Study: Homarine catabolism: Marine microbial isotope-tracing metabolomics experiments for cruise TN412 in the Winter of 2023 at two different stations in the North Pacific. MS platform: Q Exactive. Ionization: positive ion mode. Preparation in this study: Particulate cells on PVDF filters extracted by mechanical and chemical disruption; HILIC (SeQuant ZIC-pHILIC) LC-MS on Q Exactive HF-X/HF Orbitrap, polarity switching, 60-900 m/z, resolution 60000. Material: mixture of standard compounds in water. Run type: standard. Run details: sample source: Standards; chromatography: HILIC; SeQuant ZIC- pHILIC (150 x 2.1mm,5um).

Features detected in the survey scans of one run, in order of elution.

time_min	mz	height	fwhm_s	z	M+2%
14.21	213.094	2.4e4	45	-	-
14.23	152.128	2.5e4	12	-	-
14.24	80.050	6.9e4	150	-	-
14.26	140.997	2.5e4	6	-	-
14.27	496.917	2.4e4	8	-	-
14.27	84.056	2.3e4	10	-	-
14.29	397.972	4.4e4	38	-	-
14.29	368.098	2.7e4	10	-	-
14.29	120.033	2.3e4	6	-	-
14.29	67.042	2.3e4	26	-	-
14.30	354.126	1.0e5	9	-	-
14.30	113.110	8.9e4	91	-	-
14.30	165.064	4.7e4	64	-	-
14.30	69.045	2.2e4	7	-	-
14.30	313.176	2.2e4	14	-	-
14.32	499.952	3.7e4	55	-	-
14.32	130.086	2.8e4	18	-	-
14.33	101.028	2.3e4	13	-	-
14.35	257.267	2.5e4	6	-	-
14.36	628.909	2.7e4	8	-	-
14.36	319.115	2.3e4	16	-	-
14.36	307.956	2.3e4	22	-	-
14.36	355.935	2.2e4	19	-	-
14.38	83.018	4.0e4	65	-	-
14.38	60.058	3.7e4	9	-	-
14.40	129.066	2.3e4	9	-	-
14.41	94.546	1.3e5	24	-	-
14.41	122.072	2.9e4	33	-	-
14.41	650.884	2.7e4	16	-	-
14.41	710.879	2.2e4	7	-	-
14.43	216.006	6.7e4	102	-	-
14.43	605.893	2.4e4	21	-	-
14.43	101.028	2.4e4	13	-	-
14.43	164.136	2.2e4	17	-	-
14.44	218.003	3.2e4	70	-	-
14.44	97.089	2.7e4	31	-	-
14.44	101.071	2.5e4	81	-	-
14.46	425.045	1.6e5	26	-	-
14.46	454.961	4.3e4	35	1	49
14.46	649.883	4.2e4	32	-	-
